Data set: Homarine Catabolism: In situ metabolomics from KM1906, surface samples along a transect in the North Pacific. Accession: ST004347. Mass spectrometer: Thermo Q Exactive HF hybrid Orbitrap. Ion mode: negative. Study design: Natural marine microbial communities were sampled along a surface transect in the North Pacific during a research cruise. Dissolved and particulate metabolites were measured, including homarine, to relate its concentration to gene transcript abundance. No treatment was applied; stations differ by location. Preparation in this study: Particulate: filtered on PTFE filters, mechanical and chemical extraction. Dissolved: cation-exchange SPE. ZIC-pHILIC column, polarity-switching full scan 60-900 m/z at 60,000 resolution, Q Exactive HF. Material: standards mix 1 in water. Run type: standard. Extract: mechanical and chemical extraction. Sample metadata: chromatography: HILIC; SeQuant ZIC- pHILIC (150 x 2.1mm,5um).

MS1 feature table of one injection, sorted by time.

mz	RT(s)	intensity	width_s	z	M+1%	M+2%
93.008	917	6.7e4	12	-	-	-
92.049	918	3.0e5	126	-	-	-
93.020	918	1.4e5	8	-	-	-
157.007	918	9.0e4	6	-	-	-
174.974	918	6.8e4	23	-	-	-
283.630	918	5.7e4	34	-	-	-
227.011	919	1.1e5	46	-	-	-
249.970	919	7.4e4	31	-	-	-
212.132	920	1.4e5	24	-	-	-
210.972	920	1.1e5	69	-	-	-
173.977	920	6.6e4	33	-	-	-
164.939	920	5.6e4	10	-	-	-
123.957	920	3.7e4	8	-	-	-
141.000	921	2.8e5	124	-	-	-
156.000	921	1.9e5	41	-	-	-
128.967	922	9.1e4	72	-	-	-
112.998	923	8.5e4	18	-	-	-
215.082	923	5.7e4	12	-	-	-
196.910	924	4.0e4	16	-	-	-
175.062	924	9.6e4	22	-	-	-
124.051	924	8.1e4	23	-	-	-
258.921	924	7.6e4	6	-	-	-
119.024	924	7.1e4	12	-	-	-
61.036	924	6.1e4	25	-	-	-
227.005	926	1.3e5	40	-	-	-
111.019	926	6.5e4	8	-	-	-
123.901	926	5.7e4	9	-	-	-
123.953	926	4.6e4	14	-	-	-
129.018	927	3.0e5	21	-	-	-
184.985	927	8.4e4	27	-	-	-
69.008	927	6.9e4	9	-	-	-
214.933	927	6.8e4	9	-	-	-
188.954	927	6.3e4	8	-	-	-
146.024	927	5.6e4	6	-	-	-
212.017	928	1.2e5	68	-	-	-
151.039	928	4.7e4	9	-	-	-
145.051	929	3.1e5	8	-	-	-
61.001	929	1.7e5	13	-	-	-
74.024	929	7.5e4	17	-	-	-
148.051	930	3.1e5	5	-	-	-
136.051	930	2.7e5	4	-	-	-
68.013	930	2.6e5	15	-	-	-
65.013	930	2.4e5	8	-	-	-
105.045	930	2.2e5	16	-	-	-
82.029	930	2.2e5	4	-	-	-
134.035	930	2.1e5	5	-	-	-
92.024	930	2.0e5	11	-	-	-
121.051	930	1.9e5	10	-	-	-
131.035	930	1.8e5	6	-	-	-
118.040	930	1.7e5	6	-	-	-
122.035	930	1.4e5	10	-	-	-
82.040	930	1.4e5	17	-	-	-
110.035	930	1.3e5	9	-	-	-
159.067	930	1.1e5	22	-	-	-
147.067	930	1.1e5	6	-	-	-
189.078	930	1.1e5	14	-	-	-
107.024	930	1.1e5	22	-	-	-
66.009	930	1.1e5	10	-	-	-
95.024	930	1.0e5	28	-	-	-
186.078	930	8.9e4	22	-	-	-
96.008	930	8.8e4	18	-	-	-
162.067	930	8.0e4	8	-	-	-
121.040	930	7.9e4	9	-	-	-
135.035	930	7.2e4	111	-	-	-
71.013	930	7.2e4	44	-	-	-
111.055	930	7.0e4	6	-	-	-
173.083	930	6.4e4	8	-	-	-
155.946	930	6.4e4	19	-	-	-
137.035	930	4.9e4	8	-	-	-
115.003	931	6.6e4	48	-	-	-
200.986	932	5.4e4	8	-	-	-
192.911	933	1.9e5	97	-	-	-
206.163	933	5.8e4	5	-	-	-
219.175	933	5.7e4	10	-	-	-
237.124	934	7.4e4	34	-	-	-
142.962	935	7.7e4	14	-	-	-
258.921	935	7.3e4	5	-	-	-
82.960	935	4.6e4	8	-	-	-
92.024	937	2.0e5	6	-	-	-
148.051	937	2.0e5	7	-	-	-
136.051	937	2.0e5	5	-	-	-
163.062	937	1.5e5	13	-	-	-
131.035	937	1.3e5	12	-	-	-
107.024	937	1.3e5	10	-	-	-
175.062	937	1.0e5	10	-	-	-
110.035	937	7.5e4	9	-	-	-
138.066	937	7.4e4	5	-	-	-
189.078	937	6.9e4	8	-	-	-
156.000	938	1.9e5	38	-	-	-
82.029	938	1.6e5	5	-	-	-
159.067	938	9.5e4	10	-	-	-
144.056	941	4.7e4	9	-	-	-
249.970	942	7.7e4	41	-	-	-
174.974	943	5.4e4	8	-	-	-
65.013	944	2.2e5	5	-	-	-
272.925	946	8.6e4	41	-	-	-
190.918	946	6.4e4	14	-	-	-
146.024	946	5.3e4	6	-	-	-
143.070	946	5.0e4	11	-	-	-
188.954	947	6.9e4	27	-	-	-
214.934	947	5.8e4	24	-	-	-
227.202	947	5.5e4	8	-	-	-
283.630	947	5.4e4	15	-	-	-
311.169	947	5.3e4	7	-	-	-
63.961	948	5.9e4	34	-	-	-
273.883	949	1.3e5	96	-	-	-
227.008	949	6.7e4	15	-	-	-
274.881	949	5.0e4	6	-	-	-
131.082	950	1.5e5	29	-	-	-
99.925	950	1.2e5	64	-	-	-
114.019	950	7.5e4	31	-	-	-
235.121	950	4.9e4	10	-	-	-
219.175	950	4.6e4	8	-	-	-
211.063	950	4.5e4	6	-	-	-
92.024	951	1.8e5	5	-	-	-
96.008	951	8.1e4	5	-	-	-
74.024	951	7.0e4	15	-	-	-
124.051	951	6.7e4	6	-	-	-
100.039	951	4.5e4	16	-	-	-
123.901	952	6.1e4	12	-	-	-
201.073	952	7.4e4	18	-	-	-
337.907	952	6.1e4	35	-	-	-
114.933	953	1.6e5	68	-	-	-
142.962	953	6.9e4	25	-	-	-
200.986	953	5.4e4	14	-	-	-
274.881	954	5.9e4	5	-	-	-
283.630	954	5.5e4	31	-	-	-
155.946	955	6.6e4	44	-	-	-
111.055	955	6.5e4	10	-	-	-
193.973	955	6.1e4	7	-	-	-
61.115	957	1.5e5	8	-	-	-
211.278	957	1.0e5	33	-	-	-
161.092	958	1.6e5	31	-	-	-
195.947	959	5.3e4	8	-	-	-
164.939	959	4.1e4	10	-	-	-
190.918	960	6.5e4	35	-	-	-
76.997	960	5.7e4	27	-	-	-
95.028	960	3.6e4	5	-	-	-
157.051	961	2.2e5	6	-	-	-
61.001	961	1.9e5	28	-	-	-
186.078	961	1.0e5	12	-	-	-
222.930	962	5.7e4	12	-	-	-
172.007	962	5.3e4	9	-	-	-
165.019	962	7.9e4	46	-	-	-
114.935	963	3.4e4	7	-	-	-
143.071	964	5.3e4	14	-	-	-
350.861	965	8.5e4	97	-	-	-
115.003	965	7.2e4	30	-	-	-
212.235	967	1.8e5	8	-	-	-
212.132	967	9.9e4	29	-	-	-
125.035	968	9.8e4	11	-	-	-
258.921	968	7.1e4	15	-	-	-
61.036	968	6.0e4	8	-	-	-
103.039	968	5.6e4	11	-	-	-
61.027	968	5.2e4	22	-	-	-
94.029	968	4.4e4	7	-	-	-
92.024	969	2.4e5	9	-	-	-
136.051	969	2.2e5	10	-	-	-
121.051	969	2.1e5	10	-	-	-
171.067	969	2.0e5	12	-	-	-
150.066	969	1.7e5	8	-	-	-
123.055	969	1.5e5	15	-	-	-
196.903	969	1.4e5	22	-	-	-
81.045	969	1.4e5	6	-	-	-
146.072	969	1.0e5	11	-	-	-
149.046	969	9.5e4	14	-	-	-
173.083	969	8.8e4	11	-	-	-
174.974	969	8.5e4	12	-	-	-
146.035	969	7.2e4	7	-	-	-
114.019	969	7.1e4	5	-	-	-
202.073	969	6.4e4	6	-	-	-
193.973	969	6.0e4	8	-	-	-
96.056	969	5.9e4	5	-	-	-
161.046	969	5.8e4	5	-	-	-
133.040	969	4.7e4	7	-	-	-
117.928	970	3.0e5	41	-	-	-
148.051	970	3.0e5	12	-	-	-
134.035	970	2.9e5	9	-	-	-
131.035	970	2.6e5	8	-	-	-
130.040	970	2.5e5	4	-	-	-
120.056	970	2.3e5	12	-	-	-
105.045	970	2.3e5	9	-	-	-
122.035	970	2.2e5	11	-	-	-
118.040	970	2.1e5	8	-	-	-
133.051	970	1.9e5	8	-	-	-
159.067	970	1.8e5	14	-	-	-
162.066	970	1.4e5	8	-	-	-
186.078	970	1.3e5	8	-	-	-
147.067	970	1.2e5	11	-	-	-
144.056	970	1.2e5	8	-	-	-
90.009	970	1.2e5	9	-	-	-
189.078	970	1.2e5	12	-	-	-
97.040	970	1.1e5	5	-	-	-
138.066	970	1.0e5	7	-	-	-
118.926	970	1.0e5	31	-	-	-
160.051	970	9.6e4	10	-	-	-
124.051	970	9.2e4	14	-	-	-
119.024	970	9.2e4	8	-	-	-
187.062	970	8.2e4	21	-	-	-
190.073	970	7.4e4	11	-	-	-
